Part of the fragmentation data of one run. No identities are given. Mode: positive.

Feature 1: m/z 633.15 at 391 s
633.15:100 631.47:1 431.08:1 375.07:2 374.09:2 373.08:4 372.09:2 371.09:2 362.01:1 361.01:5 360.02:2 359.01:2 358.06:5 357.06:16 356.06:8 355.06:9 346.78:1 302.04:2 301.04:8 300.05:5 299.05:8 297.07:1 287.99:2 286.99:4 285.99:3 284.99:6 283.04:1 227.02:2 226.02:3 225.04:6 224.04:4 223.04:9 184.86:1 167.02:2 149.01:1 72.99:2

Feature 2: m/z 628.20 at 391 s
445.11:4 431.08:3 430.08:4 429.08:10 373.08:7 372.09:9 371.09:21 361.01:5 360.02:9 359.02:27 358.05:4 357.06:22 356.06:36 355.06:100 341.01:4 303.01:7 301.04:7 300.05:17 299.05:56 298.07:2 297.07:8 286.99:6 285.99:9 284.99:41 281.03:7 266.98:5 227.01:2 226.02:5 225.02:23 224.04:11 223.04:58 167.02:8 149.01:6 91.01:5 72.99:7

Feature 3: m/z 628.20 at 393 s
445.11:3 431.08:3 430.08:3 429.08:10 374.07:2 373.08:9 372.09:8 371.09:20 361.01:7 360.02:8 359.02:30 358.06:5 357.06:18 356.06:36 355.06:100 341.01:4 303.01:6 301.04:7 300.05:18 299.05:62 297.07:8 286.99:7 285.99:11 284.99:46 281.03:8 266.98:5 239.07:2 227.01:4 226.02:5 225.02:29 224.04:13 223.04:66 167.02:10 149.01:6 91.01:6 72.99:9

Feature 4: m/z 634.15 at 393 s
634.15:100 634.08:1 432.08:3 374.09:2 373.09:3 372.09:2 363.02:1 362.02:2 361.01:4 360.02:3 359.05:4 358.06:11 357.06:15 356.06:8 355.06:3 346.77:2 311.28:1 303.04:1 302.05:4 301.04:7 300.05:6 299.05:6 289.00:1 287.99:3 286.99:4 285.99:4 284.99:2 227.02:2 226.04:2 226.02:2 225.04:5 224.04:4 223.04:7 184.86:2 169.02:2 72.99:2

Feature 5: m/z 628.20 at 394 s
445.11:3 430.08:3 429.08:8 374.07:2 373.07:7 372.09:6 371.09:19 361.02:7 360.02:9 359.02:28 358.06:4 357.05:22 356.06:31 355.06:100 341.00:4 304.01:3 303.00:6 301.04:10 300.05:16 299.05:61 297.07:9 286.99:6 285.99:8 284.99:36 282.03:3 281.03:7 266.98:5 227.01:5 226.02:6 225.02:30 224.04:13 223.04:55 167.02:7 149.01:5 91.01:5 72.99:8

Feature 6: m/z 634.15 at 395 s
634.15:100 374.09:3 371.09:2 363.01:3 362.02:4 361.02:2 360.02:3 359.06:4 359.02:2 358.06:14 357.05:12 356.06:11 355.06:7 347.78:2 346.77:3 344.00:2 329.23:5 303.04:2 302.04:7 301.04:9 300.04:7 299.05:4 288.99:2 287.99:4 286.99:6 285.99:9 284.99:3 281.03:2 267.98:2 227.02:4 226.04:2 225.04:12 224.04:4 223.04:10 184.86:5 72.99:2

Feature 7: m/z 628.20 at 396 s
445.11:3 431.08:3 429.08:9 374.07:3 373.07:6 372.09:7 371.09:22 361.01:4 360.02:11 359.02:31 358.06:3 357.06:24 356.06:27 355.06:100 341.00:4 303.00:5 301.04:8 300.05:14 299.05:59 298.07:3 297.07:7 286.99:7 285.99:12 284.99:32 281.03:7 266.98:3 227.02:3 226.02:6 225.02:28 224.04:12 223.04:64 207.00:4 167.02:8 149.01:5 91.01:6 72.99:8

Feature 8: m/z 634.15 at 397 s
634.15:100 632.44:7 631.43:7 487.21:5 431.08:6 414.26:21 413.26:82 394.29:5 393.29:15 374.09:5 362.02:9 361.02:10 359.06:6 358.06:21 357.06:19 356.06:15 355.06:11 304.01:8 302.05:9 301.12:14 301.04:17 300.05:15 299.05:9 286.99:8 285.99:10 284.98:6 268.99:5 244.93:6 225.04:14 224.04:7 223.04:14 184.86:20 132.95:5 72.99:9

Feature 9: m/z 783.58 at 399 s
415.27:3 414.26:16 413.26:63 395.29:3 394.29:24 393.29:100 301.12:4

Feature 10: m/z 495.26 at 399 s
495.31:3 415.27:8 414.26:54 413.26:100 363.16:8 302.13:8 301.12:19 188.99:11 169.05:3 148.99:14 104.95:4

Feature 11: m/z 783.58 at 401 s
415.27:3 414.26:16 413.26:59 395.29:3 394.29:24 393.29:100 301.12:4

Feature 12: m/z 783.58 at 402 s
415.26:2 414.26:16 413.26:58 395.29:3 394.29:25 393.29:100 301.13:5

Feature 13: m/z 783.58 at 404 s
415.27:2 414.26:15 413.26:63 395.30:4 394.29:23 393.29:100 301.12:5

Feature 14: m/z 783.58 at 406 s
415.26:2 414.26:15 413.26:60 395.30:4 394.29:23 393.29:100 301.13:6

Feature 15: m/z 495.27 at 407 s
415.26:8 414.26:55 413.26:100 308.10:5 303.13:4 302.13:11 301.13:38 188.98:6 170.97:5 148.99:8 104.95:6

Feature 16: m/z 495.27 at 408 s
495.29:4 492.33:5 415.26:9 414.26:51 413.26:100 307.10:7 302.13:13 301.12:31 188.99:5 184.86:4 148.99:12 104.95:4

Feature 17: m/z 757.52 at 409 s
757.53:100 757.18:5 685.44:6 523.47:5 414.26:10 413.26:25 393.28:16 371.16:6 369.17:7 366.13:20 365.22:5 365.12:72 244.15:5 186.97:9 184.86:12 176.07:5 123.00:6 107.92:6

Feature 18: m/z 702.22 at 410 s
446.12:3 445.11:8 432.08:2 431.08:7 430.08:11 429.08:16 415.03:3 374.07:3 373.07:6 372.09:9 371.09:23 361.02:8 360.02:11 359.02:49 358.06:3 357.06:20 356.06:34 355.06:100 341.00:5 303.00:4 301.04:7 300.05:12 299.05:48 297.07:11 286.99:4 285.99:5 284.99:30 281.03:4 226.02:5 225.02:12 224.04:9 223.04:44 167.02:11 149.01:5 91.01:4 73.00:6

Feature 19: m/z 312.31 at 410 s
312.31:100 310.32:15 310.13:4 184.86:9

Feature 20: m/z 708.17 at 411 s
708.17:100 564.51:1 433.08:1 432.08:3 431.08:1 413.26:2 374.08:2 373.09:3 372.09:2 371.09:2 363.01:2 362.02:4 361.02:5 360.02:2 359.06:3 359.02:3 358.06:5 357.06:10 356.06:6 355.06:5 343.01:1 337.09:1 302.04:3 301.04:5 300.05:2 299.05:3 286.99:4 285.99:2 284.99:2 226.03:2 225.02:2 224.04:2 223.04:3 184.86:1 167.02:1 72.99:1

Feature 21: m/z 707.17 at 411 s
707.17:100 447.11:1 433.08:1 432.08:1 431.08:4 430.08:2 429.08:2 374.09:1 373.09:4 372.09:2 371.09:3 363.01:1 362.02:1 361.02:9 360.02:4 359.02:4 358.06:4 357.06:12 356.06:10 355.06:8 302.04:1 301.04:6 300.05:5 299.05:7 297.07:2 286.99:3 285.99:2 284.99:4 281.03:1 227.01:1 226.02:2 225.03:4 224.04:4 223.04:7 167.02:1 72.99:2

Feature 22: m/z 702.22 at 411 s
446.11:3 445.11:9 431.08:6 430.08:9 429.08:20 374.08:3 373.08:7 372.09:10 371.09:29 361.01:10 360.02:16 359.02:43 358.06:4 357.06:21 356.06:31 355.06:100 341.00:6 303.01:5 301.05:8 300.05:16 299.05:53 298.07:3 297.07:10 286.99:5 285.99:6 284.99:27 281.03:7 266.98:4 226.02:4 225.02:15 224.04:11 223.04:49 167.02:12 149.01:5 91.01:3 72.99:5

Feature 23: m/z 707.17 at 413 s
707.17:100 432.08:1 431.08:4 430.08:1 429.08:1 374.09:2 373.09:2 372.09:2 371.09:2 362.02:2 361.02:5 360.02:3 359.02:5 358.06:4 357.06:11 356.06:7 355.06:8 343.00:1 342.00:1 302.05:1 301.04:5 300.05:4 299.05:7 297.07:2 286.99:3 285.99:3 284.99:4 227.01:2 226.02:1 225.02:3 224.04:2 223.04:6 168.03:1 167.02:1 91.01:1 73.00:1

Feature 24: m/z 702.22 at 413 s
447.10:3 445.11:7 431.08:6 430.08:10 429.08:20 373.08:7 372.09:10 371.09:31 361.02:8 360.02:16 359.02:45 358.06:4 357.06:19 356.06:40 355.06:100 341.00:5 303.00:4 301.04:12 300.05:17 299.05:58 298.07:3 297.06:11 286.99:5 285.99:7 284.99:31 281.03:6 266.98:3 239.07:3 226.02:4 225.02:16 224.04:9 223.04:48 167.02:12 149.01:7 91.01:3 72.99:5

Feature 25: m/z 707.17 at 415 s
707.49:2 707.17:100 705.46:1 564.50:1 563.49:1 551.32:1 431.08:3 374.07:2 373.09:3 372.09:2 371.09:3 362.02:2 361.01:6 360.02:2 359.06:1 359.02:4 358.06:4 357.06:13 356.06:6 355.06:9 304.99:1 302.04:2 301.04:5 300.05:5 299.04:6 297.07:1 286.99:2 285.99:3 284.99:2 227.02:1 225.03:3 224.04:2 223.04:7 184.86:3 167.02:2 91.01:1

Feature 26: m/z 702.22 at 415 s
563.50:4 446.12:4 445.11:6 431.08:5 430.08:11 429.08:20 375.07:3 373.08:6 372.09:8 371.09:30 361.01:8 360.01:14 359.02:50 358.06:7 357.05:20 356.06:33 355.06:100 341.00:6 303.01:8 301.04:8 300.05:11 299.05:53 298.07:5 297.07:10 287.00:3 285.99:10 284.99:30 281.03:4 225.02:16 224.04:9 223.04:47 184.86:4 167.02:11 149.01:6 91.01:6 72.99:5

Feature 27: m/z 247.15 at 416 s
189.08:6 184.86:12 165.08:16 148.05:44 125.05:5 124.05:100 107.02:8

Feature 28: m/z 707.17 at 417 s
707.17:100 705.49:1 551.33:1 447.12:2 431.08:2 430.08:2 373.09:2 372.09:3 371.09:1 362.01:2 361.02:5 360.01:4 359.02:6 358.06:2 357.06:13 356.06:5 355.06:7 346.77:2 303.04:1 303.01:1 301.04:4 300.05:4 299.04:7 286.99:2 285.99:2 284.99:4 284.79:2 281.03:1 226.04:1 225.03:3 224.04:1 223.04:7 184.86:2 167.02:2 91.01:1 72.99:1

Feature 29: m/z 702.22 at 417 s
445.11:7 431.08:5 430.08:9 429.08:19 374.08:3 373.07:9 372.09:7 371.09:27 361.02:8 360.02:12 359.02:43 357.06:17 356.06:32 355.06:100 341.01:6 304.01:3 303.00:5 301.05:7 300.05:14 299.05:47 297.07:14 287.00:4 285.99:5 284.99:21 282.03:3 281.03:9 266.98:4 239.07:3 225.02:10 224.04:8 223.04:37 184.86:3 167.02:11 149.01:5 91.01:4 72.99:3

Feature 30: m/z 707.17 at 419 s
707.50:2 707.17:100 705.52:3 705.46:2 705.37:2 663.46:5 563.49:4 551.33:5 495.26:5 446.71:4 431.08:2 373.09:2 372.09:2 365.12:2 362.02:2 361.01:3 360.02:2 359.02:4 358.06:2 357.05:9 356.07:4 355.06:6 301.04:3 299.05:6 286.99:2 285.80:2 285.00:3 284.80:4 278.12:2 242.82:3 225.04:5 224.04:3 223.04:4 197.05:2 191.00:2 184.86:5

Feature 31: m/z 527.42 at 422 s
527.43:100 527.28:2 525.41:3 525.28:2 368.99:1 347.78:2 346.78:3 283.25:1 209.05:2 185.86:2 184.86:12 104.95:1

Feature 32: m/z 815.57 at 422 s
815.72:6 815.57:100 815.49:5 615.60:5 587.56:9 564.37:5 369.78:6 366.81:7 319.03:6 254.96:5 209.91:5 184.86:5 181.06:5

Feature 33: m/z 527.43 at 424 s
527.42:100 525.41:5 525.29:3 351.16:2 346.77:4 285.80:2 284.79:2 266.87:2 242.82:2 209.92:2 185.86:2 184.86:13 182.05:2 80.90:2

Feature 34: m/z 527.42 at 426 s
527.43:100 525.41:15 525.29:7 346.78:10 320.24:4 284.79:7 266.87:6 242.82:7 186.97:4 185.86:7 184.86:35 162.87:5 104.95:4

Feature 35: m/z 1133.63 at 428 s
1133.63:100 184.86:3

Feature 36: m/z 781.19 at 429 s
781.43:2 781.19:100 781.09:1 779.54:2 778.54:1 446.12:2 431.08:4 430.08:3 429.08:1 374.07:1 373.09:5 372.09:2 371.09:2 361.01:5 360.02:2 359.06:1 359.01:5 358.05:2 357.06:11 356.06:10 355.06:11 343.00:1 301.05:5 300.05:2 299.05:5 286.99:3 285.99:1 284.99:3 225.03:3 224.04:2 223.04:2 184.86:1 167.02:1 151.00:1 149.01:2 72.99:2

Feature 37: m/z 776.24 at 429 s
503.11:4 447.11:4 445.12:7 431.08:6 430.09:10 429.08:21 416.03:4 415.03:11 374.08:4 373.08:10 372.09:11 371.09:40 361.02:6 360.02:13 359.02:36 358.05:6 357.06:22 356.06:35 355.06:100 341.01:4 303.00:5 301.04:7 300.05:13 299.05:52 298.07:5 297.07:10 285.99:5 284.99:23 281.03:5 226.02:4 225.02:12 224.04:8 223.04:34 167.02:8 149.01:6 73.00:4

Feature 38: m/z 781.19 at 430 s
781.43:1 781.19:100 448.11:1 447.11:1 446.11:1 432.08:1 431.08:3 430.09:1 429.08:2 417.03:1 375.09:1 373.09:3 372.09:2 371.09:2 361.01:4 360.02:3 359.02:5 358.06:4 357.06:9 356.06:9 355.06:9 302.05:1 301.04:4 300.05:3 299.05:6 297.06:1 286.99:2 285.99:2 284.99:4 226.02:1 225.03:3 224.04:3 223.04:4 169.02:1 167.02:3 72.99:1

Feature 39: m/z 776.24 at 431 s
447.11:3 446.11:4 445.11:9 431.08:6 430.08:10 429.08:23 415.03:3 374.08:3 373.09:10 372.09:8 371.09:30 361.02:7 360.02:6 359.02:40 358.05:5 357.06:21 356.06:26 355.06:100 341.01:5 301.05:11 300.04:15 299.05:42 297.07:11 286.99:5 285.99:4 284.99:16 281.03:7 266.98:4 239.07:5 225.02:13 224.04:9 223.04:34 167.02:12 149.01:5 91.01:3 72.99:6

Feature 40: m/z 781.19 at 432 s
781.43:1 781.19:100 447.11:2 432.07:1 431.08:2 430.08:2 429.08:2 374.09:1 373.09:3 372.09:3 371.09:3 362.01:2 361.02:4 360.02:3 359.02:5 358.06:3 357.06:8 356.06:7 355.06:9 302.05:2 301.04:4 300.05:3 299.04:7 297.07:1 286.99:2 285.99:2 284.99:3 283.03:1 281.03:1 239.07:1 227.01:1 225.02:2 224.04:2 223.04:4 167.02:2 91.01:1

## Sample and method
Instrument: impact HD
Run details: material: chemical mixture standard (5 uM); run type: standard
Project: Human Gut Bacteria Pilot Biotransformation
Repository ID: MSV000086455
